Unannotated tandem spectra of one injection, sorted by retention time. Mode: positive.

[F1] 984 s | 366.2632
mass/charge:
349.286; 348.296; 338.992; 331.395; 324.286; 322.231; 320.394; 313.104; 306.164; 292.263; 284.986; 282.188; 281.035; 279.118; 270.239; 268.259; 265.053; 254.215; 251.224; 224.172; 212.250; 207.181; 184.126; 181.129; 162.138; 149.070; 128.986; 89.017
Abund:
1000; 312; 60; 356; 40; 39; 37; 34; 93; 39; 49; 95; 225; 930; 49; 70; 30; 74; 31; 51; 34; 34; 109; 41; 44; 49; 44; 54

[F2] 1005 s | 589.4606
mass/charge:
573.329; 572.326; 571.486; 570.774; 545.115; 543.489; 542.540; 531.321; 530.202; 529.262; 528.381; 527.239; 515.661; 507.873; 507.080; 505.103; 504.173; 503.373; 501.212; 491.217; 486.904; 475.323; 467.425; 448.526; 429.399; 387.253; 311.930; 237.003
Abund:
47; 62; 317; 112; 80; 49; 32; 1000; 41; 57; 29; 46; 70; 45; 262; 139; 227; 44; 40; 37; 36; 29; 30; 31; 36; 31; 34; 45

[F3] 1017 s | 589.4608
mass/charge:
581.288; 577.060; 572.499; 571.428; 554.470; 544.723; 542.345; 532.265; 531.366; 530.468; 529.368; 521.251; 508.031; 507.045; 504.983; 504.139; 502.711; 501.566; 499.112; 493.000; 492.121; 489.654; 483.307; 471.435; 457.209; 387.336; 373.278; 311.695
Abund:
191; 111; 210; 582; 147; 95; 92; 379; 968; 181; 541; 96; 169; 490; 346; 1000; 227; 323; 94; 91; 200; 166; 117; 148; 132; 98; 169; 114

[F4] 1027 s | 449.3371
mass/charge:
441.358; 440.358; 433.142; 432.346; 431.425; 413.345; 406.041; 393.106; 391.296; 389.298; 387.827; 386.928; 378.443; 377.378; 368.032; 367.003; 365.106; 363.870; 362.409; 336.356; 335.309; 314.000; 293.312; 292.347; 290.348; 285.121; 162.981; 129.014
Abund:
120; 208; 99; 267; 1000; 185; 146; 87; 277; 369; 102; 141; 106; 105; 120; 431; 271; 457; 114; 122; 106; 94; 100; 183; 89; 457; 92; 193

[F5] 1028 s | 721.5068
mass/charge:
704.670; 703.932; 702.929; 694.829; 685.655; 684.704; 678.246; 677.625; 665.413; 663.521; 661.536; 648.765; 645.606; 639.692; 638.930; 637.135; 636.283; 623.710; 616.781; 605.223; 603.811; 581.992; 571.139; 547.547; 510.623; 489.796; 311.180; 217.229
Abund:
165; 306; 203; 89; 134; 85; 112; 152; 153; 248; 934; 82; 87; 80; 283; 1000; 393; 246; 112; 133; 72; 103; 73; 93; 88; 135; 129; 81

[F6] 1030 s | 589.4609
mass/charge:
572.522; 571.535; 561.161; 557.387; 553.405; 549.603; 546.258; 545.068; 532.238; 531.505; 530.796; 529.404; 515.485; 508.157; 507.213; 505.262; 504.108; 501.371; 494.291; 483.199; 473.197; 471.373; 458.235; 443.369; 400.305; 371.265; 345.341; 277.197
Abund:
273; 526; 171; 163; 296; 238; 112; 369; 142; 1000; 250; 547; 129; 169; 955; 279; 371; 260; 180; 94; 150; 162; 100; 99; 119; 141; 94; 109

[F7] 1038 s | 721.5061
mass/charge:
705.453; 704.301; 703.406; 702.650; 694.610; 692.122; 685.627; 680.026; 678.173; 676.723; 663.421; 661.498; 659.555; 658.623; 641.429; 640.080; 638.983; 637.052; 636.141; 623.630; 617.415; 601.533; 589.438; 581.377; 553.726; 546.949; 544.524; 437.511
Abund:
275; 111; 627; 122; 112; 152; 159; 185; 159; 329; 571; 780; 108; 117; 163; 484; 184; 617; 1000; 150; 131; 198; 93; 198; 133; 156; 95; 125

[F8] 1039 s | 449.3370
mass/charge:
440.831; 433.145; 432.280; 431.364; 421.355; 419.235; 413.416; 407.239; 405.062; 396.285; 390.972; 375.344; 368.398; 367.001; 365.088; 363.948; 359.119; 339.966; 335.415; 333.132; 319.262; 290.255; 284.955; 280.290; 269.021; 221.160; 128.984; 123.145
Abund:
136; 156; 87; 1000; 109; 89; 306; 183; 169; 88; 542; 104; 152; 275; 346; 532; 108; 115; 280; 150; 88; 126; 227; 99; 118; 204; 138; 103

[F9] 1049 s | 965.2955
mass/charge:
948.736; 947.864; 947.015; 921.196; 913.689; 913.059; 907.609; 906.593; 902.902; 901.967; 883.003; 880.550; 879.713; 878.322; 870.081; 865.036; 849.282; 836.799; 833.421; 820.969; 798.985; 787.446; 737.748; 707.830; 668.603; 642.291; 594.456; 536.411
Abund:
235; 718; 184; 542; 175; 297; 378; 152; 495; 184; 218; 599; 1000; 227; 124; 253; 136; 222; 96; 166; 147; 113; 107; 182; 118; 93; 120; 118

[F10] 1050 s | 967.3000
mass/charge:
951.352; 949.888; 948.759; 945.294; 926.662; 922.971; 922.081; 907.611; 904.938; 890.843; 884.496; 883.168; 882.550; 881.406; 877.563; 865.991; 862.989; 834.440; 831.463; 775.265; 757.515; 701.868; 666.447; 627.429; 618.376; 609.296; 598.389; 220.943
Abund:
376; 663; 424; 752; 649; 382; 560; 238; 930; 483; 1000; 266; 284; 421; 186; 270; 596; 226; 382; 228; 600; 299; 436; 272; 200; 409; 207; 226

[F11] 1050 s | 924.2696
mass/charge:
915.687; 835.518; 834.034; 760.110; 579.672; 483.328; 447.773; 429.087; 425.830; 424.946; 404.788; 385.869; 371.102; 359.028; 355.070; 341.017; 318.955; 299.062; 285.009; 281.051; 266.999; 225.043; 223.063; 221.084; 204.933; 149.045; 118.925; 101.923
Abund:
34; 34; 34; 32; 31; 30; 35; 87; 30; 34; 29; 34; 40; 445; 1000; 424; 35; 217; 361; 219; 125; 128; 110; 62; 35; 119; 30; 33

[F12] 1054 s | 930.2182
mass/charge:
930.236
Abund:
1000

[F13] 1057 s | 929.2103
mass/charge:
911.649; 895.137; 870.021; 845.464; 431.139; 357.123
Abund:
316; 1000; 300; 636; 467; 294

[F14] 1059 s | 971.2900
mass/charge:
954.071; 931.328; 929.533; 927.829; 924.255; 917.118; 913.911; 913.163; 911.701; 911.021; 893.472; 889.197; 887.875; 886.489; 885.639; 883.573; 877.207; 860.742; 855.415; 831.485; 825.388; 806.895; 773.598; 685.318; 643.692; 637.335; 467.227; 411.347
Abund:
231; 130; 222; 113; 333; 909; 301; 216; 232; 466; 380; 809; 154; 1000; 431; 379; 192; 362; 327; 168; 350; 257; 227; 125; 263; 285; 118; 135

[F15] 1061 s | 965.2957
mass/charge:
957.773; 947.723; 946.746; 943.354; 921.610; 920.730; 905.708; 902.745; 896.847; 888.808; 884.014; 883.164; 880.341; 879.525; 878.701; 869.389; 867.039; 864.176; 861.768; 853.891; 821.091; 798.064; 700.496; 657.259; 631.190; 501.411; 492.426; 231.231
Abund:
155; 953; 1000; 813; 222; 483; 560; 653; 396; 270; 278; 243; 618; 752; 244; 232; 365; 438; 215; 131; 249; 195; 317; 292; 183; 230; 228; 378

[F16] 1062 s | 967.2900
mass/charge:
948.830; 947.356; 935.853; 924.274; 923.508; 922.752; 910.175; 907.319; 904.765; 885.515; 883.139; 882.193; 861.866; 851.726; 827.733; 826.364; 824.442; 821.929; 818.101; 811.648; 796.175; 795.054; 789.110; 768.636; 683.508
Abund:
393; 214; 169; 837; 1000; 207; 680; 314; 640; 223; 965; 947; 81; 179; 113; 125; 209; 198; 193; 117; 380; 250; 251; 400; 145

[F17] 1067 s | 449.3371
mass/charge:
438.363; 432.300; 431.295; 422.498; 414.304; 407.183; 405.246; 391.001; 390.080; 389.125; 380.808; 374.203; 368.029; 366.980; 365.001; 363.954; 363.128; 362.242; 361.251; 355.250; 349.807; 329.165; 311.378; 309.181; 285.046; 239.254; 185.060; 159.104
Abund:
381; 303; 1000; 77; 137; 86; 116; 266; 277; 508; 85; 75; 228; 492; 205; 562; 76; 167; 85; 87; 100; 103; 122; 110; 112; 80; 86; 118

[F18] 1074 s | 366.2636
mass/charge:
349.417; 348.432; 343.268; 338.221; 336.339; 330.251; 325.994; 320.142; 310.329; 309.376; 308.283; 306.370; 303.031; 299.732; 293.273; 285.039; 284.044; 282.080; 281.006; 280.306; 279.280; 277.173; 251.255; 240.258; 222.903; 212.271; 204.119; 111.097
Abund:
423; 622; 127; 106; 43; 49; 55; 50; 93; 62; 112; 252; 60; 37; 57; 68; 115; 56; 260; 82; 1000; 38; 47; 44; 32; 67; 75; 32

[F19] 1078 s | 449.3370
mass/charge:
440.663; 433.223; 432.287; 431.299; 421.455; 413.805; 408.483; 405.390; 391.213; 389.189; 380.330; 376.734; 375.256; 367.059; 364.921; 363.990; 344.956; 332.200; 308.144; 307.091; 297.189; 285.060; 283.032; 276.257; 265.314; 181.104; 151.173; 129.000
Abund:
117; 336; 987; 1000; 135; 202; 241; 206; 601; 793; 110; 163; 110; 712; 389; 339; 181; 155; 183; 133; 115; 550; 115; 113; 123; 120; 122; 181

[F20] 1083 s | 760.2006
mass/charge:
429.087; 418.851; 390.731; 368.856; 359.029; 355.070; 341.017; 299.062; 297.082; 285.009; 281.051; 266.999; 225.043; 223.064; 207.035; 184.074; 149.895; 149.044; 128.954; 125.907; 106.972
Abund:
92; 27; 27; 23; 117; 1000; 108; 437; 42; 294; 329; 80; 160; 435; 45; 78; 24; 47; 66; 27; 26

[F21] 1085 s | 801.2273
mass/charge:
791.773; 783.727; 782.771; 773.424; 771.871; 765.536; 756.811; 743.523; 742.640; 741.863; 741.047; 739.032; 727.260; 720.164; 718.729; 717.669; 716.948; 716.024; 698.024; 696.754; 685.345; 662.097; 660.833; 649.085; 629.465; 615.560; 502.179; 295.748
Abund:
468; 908; 697; 354; 298; 193; 190; 527; 1000; 951; 878; 205; 290; 570; 775; 396; 712; 717; 233; 277; 259; 250; 241; 307; 207; 369; 321; 200

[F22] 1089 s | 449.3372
mass/charge:
440.918; 438.495; 433.301; 432.397; 431.402; 421.413; 414.246; 413.478; 405.347; 391.103; 389.162; 375.252; 367.021; 365.179; 364.053; 362.703; 361.679; 360.185; 347.897; 329.198; 319.211; 284.848; 265.221; 249.300; 235.129; 219.157; 181.130; 128.993
Abund:
148; 150; 134; 478; 1000; 140; 95; 126; 150; 414; 489; 100; 452; 421; 621; 81; 102; 111; 103; 82; 162; 373; 81; 81; 115; 108; 88; 101

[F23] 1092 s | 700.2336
mass/charge:
658.228; 515.600; 508.754; 429.085; 425.302; 383.133; 371.101; 369.723; 359.029; 355.070; 354.689; 348.890; 341.017; 299.062; 297.082; 285.010; 281.051; 278.938; 268.158; 266.999; 260.034; 225.043; 223.064; 221.764; 182.215; 149.045; 128.953
Abund:
38; 24; 33; 69; 28; 29; 51; 29; 213; 1000; 25; 25; 166; 243; 41; 240; 253; 29; 23; 128; 23; 58; 155; 28; 25; 56; 70

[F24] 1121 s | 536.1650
mass/charge:
503.108; 415.037; 359.029; 355.070; 344.977; 341.018; 326.966; 299.062; 281.051; 239.096; 225.043; 223.064; 221.085; 167.056; 149.045; 147.066
Abund:
36; 626; 158; 35; 231; 158; 105; 998; 1000; 62; 42; 124; 153; 111; 600; 96

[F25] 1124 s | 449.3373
mass/charge:
441.060; 433.122; 432.222; 431.349; 414.233; 413.379; 405.039; 403.152; 393.451; 391.885; 391.111; 389.146; 373.113; 366.994; 365.110; 364.012; 362.345; 350.899; 349.266; 333.225; 327.244; 325.129; 306.958; 284.954; 277.169; 263.244; 165.205; 152.193
Abund:
136; 79; 243; 1000; 82; 64; 92; 71; 94; 98; 366; 351; 138; 319; 186; 154; 109; 96; 105; 73; 82; 66; 91; 331; 124; 116; 71; 69

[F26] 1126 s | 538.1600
mass/charge:
505.106; 417.035; 416.036; 415.035; 361.025; 359.030; 346.973; 345.977; 344.976; 343.015; 342.019; 341.019; 328.964; 301.059; 300.062; 299.062; 283.048; 282.052; 281.051; 239.096; 225.058; 223.066; 221.084; 167.055; 151.042; 150.044; 149.045; 147.066
Abund:
71; 941; 179; 139; 180; 60; 282; 94; 120; 200; 58; 57; 153; 994; 388; 911; 1000; 358; 917; 58; 59; 142; 174; 175; 275; 136; 951; 155

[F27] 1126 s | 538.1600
mass/charge:
521.067; 519.768; 505.073; 504.283; 301.040; 298.939; 283.015; 282.109; 281.043
Abund:
1000; 26; 456; 37; 34; 48; 112; 33; 90

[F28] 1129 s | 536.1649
mass/charge:
503.105; 415.036; 359.028; 355.070; 344.976; 341.018; 326.965; 299.062; 297.082; 281.051; 239.095; 225.043; 223.064; 221.085; 167.056; 149.045; 147.066
Abund:
31; 567; 154; 33; 233; 152; 103; 1000; 21; 989; 65; 45; 119; 160; 107; 614; 93

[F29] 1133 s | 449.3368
mass/charge:
441.038; 433.229; 432.246; 431.355; 411.277; 405.974; 405.228; 403.263; 393.224; 391.233; 389.817; 389.205; 386.855; 385.335; 375.300; 368.047; 366.971; 365.159; 363.996; 362.925; 361.297; 349.152; 336.323; 335.052; 319.321; 313.151; 285.015; 183.197
Abund:
207; 72; 162; 1000; 66; 102; 61; 128; 79; 329; 68; 224; 65; 62; 54; 54; 157; 116; 296; 85; 148; 82; 126; 75; 61; 54; 86; 79

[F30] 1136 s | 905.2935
mass/charge:
894.331; 888.741; 887.658; 886.976; 879.003; 869.219; 867.359; 865.214; 862.703; 861.920; 861.074; 858.796; 847.201; 845.734; 844.787; 843.814; 830.398; 828.217; 823.238; 821.247; 820.326; 818.034; 817.025; 798.930; 748.889; 615.796; 607.545; 407.322
Abund:
340; 590; 547; 922; 200; 197; 186; 259; 277; 282; 420; 235; 402; 232; 534; 208; 234; 255; 943; 235; 1000; 370; 240; 409; 216; 209; 197; 223

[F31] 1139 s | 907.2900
mass/charge:
889.724; 876.526; 863.088; 850.295; 849.417; 848.408; 847.544; 834.844; 825.139; 823.181; 822.298; 819.572; 818.916; 811.707; 807.704; 803.295; 787.657; 771.519; 743.750; 713.295; 706.728; 622.403; 430.139; 429.222; 356.130; 341.178; 309.374; 251.095
Abund:
1000; 275; 897; 510; 646; 548; 694; 225; 770; 249; 772; 714; 277; 558; 190; 252; 256; 252; 238; 194; 195; 275; 303; 531; 571; 339; 197; 218

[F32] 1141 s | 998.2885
mass/charge:
979.471; 963.293; 962.607; 961.844; 959.994; 947.121; 913.296; 725.227; 724.422; 519.195; 503.014; 445.093; 429.005; 415.058; 371.107; 358.934; 354.981; 341.033; 324.961; 298.897; 294.945; 285.008; 280.995; 268.953; 266.984; 265.026; 250.922; 222.935
Abund:
37; 1000; 333; 130; 35; 40; 51; 47; 33; 67; 832; 320; 991; 53; 315; 155; 721; 261; 86; 81; 32; 50; 246; 45; 70; 31; 38; 50

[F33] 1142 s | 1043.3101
mass/charge:
1025.494; 1024.667; 1012.951; 1007.926; 1007.258; 1001.605; 1000.596; 984.344; 980.980; 963.136; 958.196; 956.541; 942.681; 930.051; 913.886; 879.027; 822.206; 789.579; 698.693; 676.934; 659.700; 482.321
Abund:
501; 348; 523; 254; 286; 335; 205; 738; 374; 233; 813; 310; 548; 311; 183; 471; 678; 199; 541; 641; 1000; 325

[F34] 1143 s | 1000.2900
mass/charge:
982.783; 965.129; 963.816; 718.756; 675.644; 505.173; 504.180; 503.156; 445.209; 431.106; 430.222; 429.144; 417.141; 373.122; 372.317; 371.145; 357.193; 356.070; 355.127; 343.232; 342.203; 341.064; 299.370; 285.076; 283.180; 282.152; 281.107; 269.021
Abund:
90; 1000; 183; 73; 44; 189; 80; 273; 117; 356; 110; 246; 54; 74; 47; 198; 91; 118; 373; 44; 71; 105; 62; 104; 43; 92; 240; 107

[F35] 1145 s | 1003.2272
mass/charge:
985.966; 969.349; 962.450; 944.143; 921.837; 920.105; 505.894
Abund:
593; 714; 504; 1000; 516; 471; 532

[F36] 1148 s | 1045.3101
mass/charge:
1027.409; 1026.407; 1013.529; 1009.798; 1002.280; 1001.426; 994.360; 986.461; 976.032; 970.901; 966.870; 963.299; 960.919; 960.215; 956.913; 950.377; 905.370; 900.653; 898.013; 889.112; 867.620; 849.974; 817.362; 791.015; 775.360; 659.368; 656.695; 643.769
Abund:
184; 686; 114; 330; 119; 295; 517; 230; 297; 155; 121; 739; 871; 1000; 120; 187; 141; 113; 213; 184; 294; 289; 130; 118; 137; 123; 110; 184

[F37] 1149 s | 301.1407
mass/charge:
286.194; 284.242; 283.156; 273.273; 265.037; 258.186; 255.185; 246.176; 244.945; 242.145; 241.107; 240.264; 231.112; 227.187; 218.981; 216.181; 214.189; 201.128; 195.031; 188.817; 187.181; 185.230; 173.152; 168.009; 160.078; 147.980; 137.104; 123.119
Abund:
50; 214; 1000; 85; 48; 121; 392; 55; 183; 61; 483; 595; 99; 65; 161; 136; 87; 51; 104; 215; 187; 58; 105; 54; 156; 52; 68; 49

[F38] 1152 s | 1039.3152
mass/charge:
1030.742; 1012.666; 1008.467; 996.232; 979.746; 972.410; 971.187; 968.191; 957.325; 956.208; 955.066; 954.047; 915.025; 899.428; 872.266; 784.273; 746.514; 705.545; 691.503; 581.635; 307.245
Abund:
506; 374; 598; 600; 90; 277; 344; 113; 491; 237; 772; 409; 1000; 270; 103; 547; 388; 200; 532; 315; 453

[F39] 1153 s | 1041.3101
mass/charge:
1023.706; 1022.975; 1019.656; 1015.451; 984.112; 980.986; 976.382; 968.794; 960.115; 956.988; 953.104; 949.263; 940.751; 925.701; 753.209; 699.703; 689.820; 651.354; 346.368
Abund:
388; 269; 728; 165; 500; 173; 932; 155; 358; 1000; 491; 200; 164; 220; 206; 597; 82; 492; 171

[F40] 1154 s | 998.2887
mass/charge:
984.565; 982.723; 980.818; 979.882; 968.798; 963.866; 962.961; 954.396; 945.863; 940.418; 938.672; 916.554; 914.138; 912.930; 911.484; 887.811; 884.246; 785.747; 758.838; 704.084; 536.344; 503.138; 501.847; 445.151; 429.157; 371.100; 355.053; 266.972
Abund:
154; 153; 215; 196; 646; 356; 930; 225; 196; 376; 584; 534; 175; 1000; 423; 166; 211; 213; 252; 265; 132; 296; 158; 452; 414; 427; 262; 186

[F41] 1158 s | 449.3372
mass/charge:
440.850; 433.076; 432.073; 431.414; 413.318; 393.416; 391.950; 391.123; 390.302; 389.299; 388.190; 369.354; 367.974; 367.222; 365.016; 364.065; 363.339; 362.408; 361.264; 345.233; 338.370; 335.317; 332.179; 290.729; 286.103; 285.092; 161.081; 128.994
Abund:
259; 110; 224; 1000; 271; 89; 227; 303; 92; 562; 88; 110; 257; 379; 468; 388; 99; 246; 105; 189; 133; 85; 80; 91; 75; 349; 93; 227

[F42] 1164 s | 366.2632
mass/charge:
349.330; 348.266; 331.353; 324.386; 310.272; 309.359; 308.050; 307.167; 306.185; 302.023; 295.154; 293.357; 292.321; 285.137; 283.897; 281.022; 279.223; 276.289; 267.265; 261.262; 244.945; 226.238; 219.229; 203.870; 201.120; 194.250; 129.014; 88.104
Abund:
518; 681; 128; 120; 59; 41; 125; 130; 215; 50; 42; 47; 113; 53; 88; 241; 1000; 43; 41; 69; 43; 81; 85; 62; 71; 58; 123; 523

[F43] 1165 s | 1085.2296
mass/charge:
1068.067; 1066.934; 1064.049; 1059.414; 1054.119; 1049.751; 1042.710; 1041.025; 1027.803; 1025.423; 1022.656; 1019.531; 1003.373; 1001.141; 1000.165; 999.095; 996.695; 967.923; 966.108; 946.290; 942.727; 913.621; 900.975; 863.039; 803.602; 713.444; 633.367; 604.485
Abund:
290; 373; 266; 318; 157; 265; 208; 484; 148; 354; 246; 169; 363; 216; 1000; 130; 220; 473; 132; 145; 208; 137; 276; 180; 151; 151; 209; 162

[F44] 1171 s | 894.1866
mass/charge:
877.104; 875.905; 861.075; 859.200; 857.937; 845.123; 836.775; 835.890; 834.663; 833.951; 809.902; 809.177; 808.414; 793.789; 788.478; 786.997; 771.096; 757.026; 751.683; 682.961; 611.238
Abund:
1000; 127; 54; 297; 24; 128; 31; 34; 24; 34; 28; 36; 35; 21; 35; 489; 330; 30; 20; 44; 29

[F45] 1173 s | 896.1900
mass/charge:
879.090; 878.205; 863.252; 861.116; 853.350; 846.994; 838.617; 837.678; 836.448; 835.573; 814.509; 811.782; 810.932; 809.640; 791.962; 789.963; 789.030; 788.002; 773.671; 773.052; 772.276; 758.919; 756.323; 685.147; 521.563; 311.192; 289.127; 281.162
Abund:
1000; 341; 82; 291; 42; 92; 78; 50; 45; 57; 56; 104; 91; 47; 50; 50; 416; 84; 62; 609; 71; 61; 49; 58; 29; 34; 44; 34

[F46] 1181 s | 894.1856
mass/charge:
884.786; 877.123; 875.811; 865.998; 861.254; 859.487; 858.635; 851.513; 845.230; 835.895; 834.800; 818.825; 813.298; 812.248; 809.661; 809.052; 802.278; 790.137; 787.118; 778.642; 771.190; 756.968; 754.011; 751.469; 731.885; 623.537; 429.164; 414.354
Abund:
105; 1000; 278; 130; 100; 113; 106; 116; 652; 209; 121; 148; 166; 382; 174; 714; 95; 98; 137; 150; 224; 330; 114; 119; 134; 138; 184; 144

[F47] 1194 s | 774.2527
mass/charge:
746.148; 734.557; 547.830; 525.906; 460.919; 438.410; 435.065; 429.085; 407.909; 372.196; 371.098; 368.679; 359.028; 355.070; 341.017; 299.061; 285.009; 281.050; 279.122; 267.000; 225.042; 223.063; 210.045; 156.831; 149.045; 128.953
Abund:
27; 28; 33; 27; 29; 28; 33; 90; 29; 28; 54; 24; 263; 1000; 294; 212; 292; 208; 28; 103; 89; 131; 28; 24; 74; 43

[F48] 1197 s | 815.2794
mass/charge:
797.579; 796.575; 677.965; 431.289; 393.003; 385.104; 331.177; 128.953; 94.892
Abund:
483; 1000; 158; 161; 196; 164; 159; 258; 136

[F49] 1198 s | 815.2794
mass/charge:
800.777; 797.724; 796.644; 779.472; 773.100; 771.785; 770.987; 759.626; 757.620; 755.874; 755.166; 753.218; 746.801; 733.266; 731.111; 729.981; 700.115; 683.182; 680.793; 675.092; 672.437; 652.356; 554.867; 545.203; 521.103; 505.443; 489.455; 467.428
Abund:
80; 1000; 780; 76; 94; 172; 54; 60; 221; 189; 216; 117; 129; 349; 160; 177; 54; 49; 71; 58; 72; 164; 53; 49; 57; 49; 112; 77

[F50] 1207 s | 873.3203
mass/charge:
856.633; 855.746; 854.765; 841.761; 833.506; 829.671; 828.750; 817.661; 815.284; 813.230; 810.411; 799.865; 791.321; 789.257; 788.108; 786.488; 783.492; 776.275; 770.833; 757.650; 703.018; 699.742; 679.550; 659.522; 573.599; 555.127; 550.746; 378.110
Abund:
496; 350; 769; 140; 101; 203; 387; 126; 405; 284; 109; 177; 681; 194; 1000; 117; 111; 122; 142; 100; 123; 103; 113; 179; 174; 101; 312; 141

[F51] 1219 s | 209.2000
mass/charge:
191.004; 167.014; 153.189; 151.188; 149.026; 135.169
Abund:
988; 562; 62; 36; 1000; 29

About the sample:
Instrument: LTQ Velos ETD
Run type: blank
Method: LC-MS/MS lipidomics positive mode
Project: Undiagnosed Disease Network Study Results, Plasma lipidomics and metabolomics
